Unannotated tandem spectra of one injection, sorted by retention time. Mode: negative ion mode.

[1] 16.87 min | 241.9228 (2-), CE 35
66.7752  12
74.9925  92
75.9933  16
166.7051  11
175.9744  22
202.9538  13
203.4542  23
215.9435  48
216.4442  32
223.0573  24
228.9210  16
228.9331  92
228.9445  19
229.4336  44
241.9227  100
250.9397  23
283.3061  11
461.6266  12

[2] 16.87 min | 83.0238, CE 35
65.0132  1
83.0238  100

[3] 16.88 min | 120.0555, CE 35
61.9872  1
65.0133  4
65.9975  1
70.0974  1
79.0290  5
92.0242  1
93.0082  1
94.9918  3
120.0556  100

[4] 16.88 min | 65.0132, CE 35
64.0054  3
65.0133  100

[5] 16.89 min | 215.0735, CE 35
65.9570  10
66.9648  22
74.9925  4
92.0493  3
93.0527  3
132.9832  4
138.0387  3
142.9963  4
143.9998  4
144.0079  5
147.0999  8
148.9609  25
149.1155  14
159.0105  2
174.9404  6
188.9534  3
192.9509  4
215.0736  100

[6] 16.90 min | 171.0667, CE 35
65.0133  6
74.9925  49
90.9701  13
91.0289  4
106.0399  4
119.0237  5
132.0556  9
132.9832  100
146.0351  6
154.9465  7
154.9588  12

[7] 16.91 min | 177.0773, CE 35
61.9871  8
65.0133  6
67.0290  6
76.9902  6
81.0446  10
82.0397  12
106.0399  16
108.0555  9
109.0397  6
135.0554  11
135.0666  8
136.0505  11
136.9390  100
136.9782  7
137.9400  6
150.0664  17
150.9583  17
177.0773  27

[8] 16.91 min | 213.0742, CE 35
63.9612  10
64.9690  21
65.9684  1
66.9648  1
92.0493  3
93.0527  4
136.0428  3
137.0462  2
141.0005  3
142.0042  5
146.0965  1
147.0998  8
148.1121  2
149.1155  12
156.0114  2
157.0150  2
213.0779  100

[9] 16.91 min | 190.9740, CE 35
74.9926  1
76.9901  1
90.9701  2
108.0554  1
132.9833  2
134.9809  1
150.9584  3
164.9386  5
190.9742  100

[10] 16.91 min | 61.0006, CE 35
60.9919  100

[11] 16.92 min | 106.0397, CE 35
64.0180  13
65.0133  15
79.0289  1
102.9217  1
106.0398  100

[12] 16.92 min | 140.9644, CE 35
63.9612  5
74.9925  100

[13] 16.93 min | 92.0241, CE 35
50.0024  9
65.0133  100
92.0241  66

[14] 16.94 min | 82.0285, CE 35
64.0181  4
65.9973  7
66.0085  6
69.9129  1
72.9043  2
82.0286  100

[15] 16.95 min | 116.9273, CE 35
73.0282  2
90.0085  4
99.9246  21
116.9274  100

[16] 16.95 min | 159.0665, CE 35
65.0133  52
74.9926  74
76.9901  18
78.9176  87
89.0131  13
90.0085  11
91.0288  17
93.0527  19
106.0398  100
118.0399  34
118.9408  13
119.0479  19
132.0556  68
132.9829  9
135.9817  8
140.9643  8
144.0431  9
159.0667  77

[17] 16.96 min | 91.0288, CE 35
50.0024  18
59.9659  2
64.0180  4
65.0133  3
66.8955  2
74.9895  31
91.0289  100

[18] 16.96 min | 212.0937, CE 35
63.9612  45
64.9690  100
92.0493  30
93.0333  5
134.0270  4
136.0427  21
141.0005  43
146.0964  36
148.1121  61
156.0115  17

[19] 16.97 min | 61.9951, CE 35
60.9919  1
61.9872  100
61.9952  34

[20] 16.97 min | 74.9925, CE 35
74.9926  100

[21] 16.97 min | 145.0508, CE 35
60.0566  3
64.0181  6
65.0134  5
66.9256  3
77.0132  6
100.9248  21
118.0399  100
127.1344  3
145.0511  42

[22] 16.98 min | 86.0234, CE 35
70.0138  7
76.9164  6
79.9003  7
86.0235  100

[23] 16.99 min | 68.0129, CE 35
50.0024  36
65.9973  3
68.0129  100

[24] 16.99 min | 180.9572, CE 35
74.9926  100
140.9645  42
158.9752  16
180.9573  3

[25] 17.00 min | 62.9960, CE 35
60.9919  1
62.9961  100

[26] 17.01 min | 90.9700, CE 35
50.0024  8
59.9660  1
64.0181  2
66.9575  1
74.9895  12
90.9701  100

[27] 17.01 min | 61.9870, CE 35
60.9919  1
61.9872  100
61.9952  35

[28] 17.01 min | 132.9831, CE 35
65.0133  2
67.0289  1
74.9925  8
82.0399  1
91.0289  2
92.0240  1
92.0323  1
93.0001  5
105.0446  1
106.0399  2
132.9833  100

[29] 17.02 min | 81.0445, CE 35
59.8920  1
64.0181  5
65.0133  17
78.9575  1
81.0445  100

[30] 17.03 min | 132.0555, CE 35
50.0024  4
64.0181  6
65.0133  14
67.0290  66
74.9926  13
81.0445  21
91.0289  100
93.0000  4
105.0446  31
132.0557  91

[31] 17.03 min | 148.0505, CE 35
58.9996  3
65.0133  16
65.9973  7
67.0290  4
74.9926  100
79.0290  3
81.0444  4
92.0493  11
105.0445  7
106.0398  13
121.0397  8
146.0967  14
148.0508  54

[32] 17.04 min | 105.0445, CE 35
63.9668  1
64.0180  26
65.0133  5
78.0336  3
84.0072  1
88.9480  1
102.9223  1
105.0446  100

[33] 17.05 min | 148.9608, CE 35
74.9926  61
75.9933  2
106.0399  2
148.9609  100

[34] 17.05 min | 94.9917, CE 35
76.9688  100
94.9917  33

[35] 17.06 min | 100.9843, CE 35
56.9945  47
58.0286  56
73.9923  11
74.9925  100

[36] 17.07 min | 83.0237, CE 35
56.0004  1
65.0133  1
83.0238  100

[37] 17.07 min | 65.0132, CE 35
64.0054  2
64.9691  1
65.0133  100

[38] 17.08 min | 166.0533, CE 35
74.9926  2
79.9561  50
80.9640  4
81.0445  3
82.0398  3
83.0236  2
97.0396  4
109.0397  2
123.0554  2
124.0505  8
125.0347  2
136.0518  2
139.0505  2
166.0536  100

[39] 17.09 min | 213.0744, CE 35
63.9612  10
64.9690  21
65.9684  1
66.9648  1
92.0493  3
93.0527  4
136.0428  3
137.0463  2
141.0005  4
142.0041  5
146.0967  1
147.0998  8
148.1122  1
149.1155  12
156.0115  2
157.0151  2
213.0779  100

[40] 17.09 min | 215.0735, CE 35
65.9570  12
66.9649  21
74.9927  4
92.0494  2
93.0527  4
132.9834  4
138.0386  2
142.9964  4
143.9999  4
144.0082  5
147.1000  9
148.9610  28
149.1155  13
159.0108  2
174.9405  7
188.9540  3
192.9511  5
215.0737  100

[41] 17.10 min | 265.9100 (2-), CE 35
74.9926  68
173.9766  19
217.4364  19
219.0916  43
219.9337  16
226.9404  41
239.4315  23
239.9303  46
239.9492  28
240.4309  15
252.9196  75
253.4207  31
261.9364  19
265.9093  100
274.9270  19
275.4265  19
291.9228  52
309.9334  27

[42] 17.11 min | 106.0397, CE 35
64.0180  10
65.0133  15
79.0290  1
106.0399  100

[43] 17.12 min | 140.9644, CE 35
63.9612  4
74.9925  100

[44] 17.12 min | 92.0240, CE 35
50.0024  6
65.0133  100
92.0241  70

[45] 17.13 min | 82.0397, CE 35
53.9728  2
59.9548  2
64.0180  8
65.9972  17
66.0085  12
73.9404  2
82.0398  100

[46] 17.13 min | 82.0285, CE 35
52.0180  1
64.0180  4
65.9973  10
66.0085  6
82.0286  100

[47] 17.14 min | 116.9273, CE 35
73.0283  2
90.0085  4
99.9245  20
116.9273  100

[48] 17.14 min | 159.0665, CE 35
65.0133  42
74.9926  68
76.9902  18
78.9177  100
90.9701  6
91.0289  12
93.0528  15
106.0399  83
118.0401  24
118.9409  9
119.0478  10
131.0353  6
132.0557  62
132.9833  6
133.0508  6
135.9816  6
144.0432  7
159.0668  73

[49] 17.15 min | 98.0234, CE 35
64.0358  2
66.0085  4
73.8971  2
74.0227  2
80.0242  2
86.0249  2
98.0235  100

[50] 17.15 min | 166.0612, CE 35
65.0133  4
74.9926  5
79.9561  100
80.9639  9
81.0445  6
82.0398  8
97.0395  7
109.0398  6
124.0504  14
125.0345  4
139.0503  4

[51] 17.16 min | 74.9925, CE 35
59.9661  1
74.9925  100

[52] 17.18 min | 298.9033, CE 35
58.9937  6
60.9919  5
74.9926  10
138.0108  6
192.9712  9
195.8589  6
206.9518  67
215.7848  8
226.9128  8
246.9458  28
250.9632  20
258.9443  12
259.9258  13
263.9110  28
272.9250  100
285.9066  24
290.9562  28
298.9056  35

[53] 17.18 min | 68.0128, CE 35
50.0024  37
65.9973  2
68.0130  100

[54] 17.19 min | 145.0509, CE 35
56.9970  4
64.0180  7
65.0133  6
65.9971  3
77.0133  10
94.0302  4
94.0485  3
100.9246  16
100.9278  4
105.0320  4
118.0399  100
145.0510  54

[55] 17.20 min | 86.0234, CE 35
63.9018  8
63.9597  7
70.0151  8
86.0235  100

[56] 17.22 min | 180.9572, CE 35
74.9925  100
140.9645  40
158.9753  13
180.9571  3

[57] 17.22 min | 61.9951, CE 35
60.9919  1
61.9871  100
61.9952  35

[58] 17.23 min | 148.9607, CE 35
74.9925  59
106.0398  3
148.9609  100

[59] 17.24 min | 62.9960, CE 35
60.9919  1
62.9961  100

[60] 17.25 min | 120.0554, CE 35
55.9669  1
58.9686  1
61.9484  1
61.9871  3
65.0133  4
65.9972  1
77.0132  1
79.0289  4
92.0243  2
93.0080  1
94.9918  6
105.0322  2
112.8390  1
120.0555  100

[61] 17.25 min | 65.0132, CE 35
64.0054  2
64.9690  1
65.0133  100

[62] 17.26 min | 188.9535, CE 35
65.0133  4
74.9926  21
82.0398  4
90.9701  6
106.0398  7
132.9833  12
147.0666  8
148.0507  4
148.9609  100
162.0666  3
174.9402  10
188.9535  11

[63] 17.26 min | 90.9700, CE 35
50.0024  8
59.0776  1
59.9660  1
64.0180  2
74.9896  12
90.9701  100

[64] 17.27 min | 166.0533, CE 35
67.0288  1
74.9925  2
79.9561  44
80.9639  4
81.0446  1
82.0398  3
90.0082  1
97.0394  4
122.0315  2
123.0550  2
124.0504  6
139.0504  2
166.0535  100

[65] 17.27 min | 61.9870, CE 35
60.9919  1
61.9871  100
61.9952  33

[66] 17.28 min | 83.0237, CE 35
56.0004  1
65.0133  2
66.9610  1
68.0003  1
70.0228  1
72.8947  1
83.0238  100

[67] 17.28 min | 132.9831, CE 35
65.0133  3
67.0290  1
73.0239  1
74.9925  9
91.0289  4
92.0241  1
92.0322  1
93.0001  4
106.0398  2
132.9833  100

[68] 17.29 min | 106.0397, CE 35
64.0180  11
65.0133  15
79.0289  1
106.0398  100

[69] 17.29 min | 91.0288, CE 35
50.0024  23
51.9713  2
59.9661  3
64.0180  6
65.0132  2
74.9895  35
75.9611  2
84.1158  2
91.0289  100

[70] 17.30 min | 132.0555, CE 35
50.0024  4
64.0180  5
65.0133  14
67.0289  72
74.9925  13
81.0445  21
91.0289  100
92.9999  3
105.0446  31
132.0556  85

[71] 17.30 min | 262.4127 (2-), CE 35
74.9925  62
221.7022  32
222.9150  58
236.9218  63
236.9339  35
244.9384  25
245.4400  33
245.9387  31
248.9249  25
249.9109  90
257.9286  41
258.4289  100
258.9280  95
262.4135  90
270.9187  40
271.4187  49
271.9182  50
280.9202  30

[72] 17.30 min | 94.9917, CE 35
76.9688  100
94.9917  39

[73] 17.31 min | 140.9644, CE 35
63.9612  4
74.9926  100

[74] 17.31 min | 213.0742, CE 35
63.9612  10
64.9691  21
65.9684  1
66.9649  1
92.0493  3
93.0527  3
136.0428  3
137.0461  2
141.0005  4
142.0042  4
147.0999  7
148.1123  2
149.1156  12
156.0117  2
157.0153  2
213.0781  100

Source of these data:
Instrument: Q Exactive
Study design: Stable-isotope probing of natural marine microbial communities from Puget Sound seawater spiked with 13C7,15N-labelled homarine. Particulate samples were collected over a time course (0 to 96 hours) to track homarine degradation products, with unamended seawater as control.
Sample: material: marine particulate matter on filter; latitude and longitude as deposited: 48.15 N, 123.01 W; treatment: unamended control (no labelled homarine); time: 0 hours; setting: Puget Sound seawater, 8 m depth, summer; method: HILIC negative mode DDA
Study: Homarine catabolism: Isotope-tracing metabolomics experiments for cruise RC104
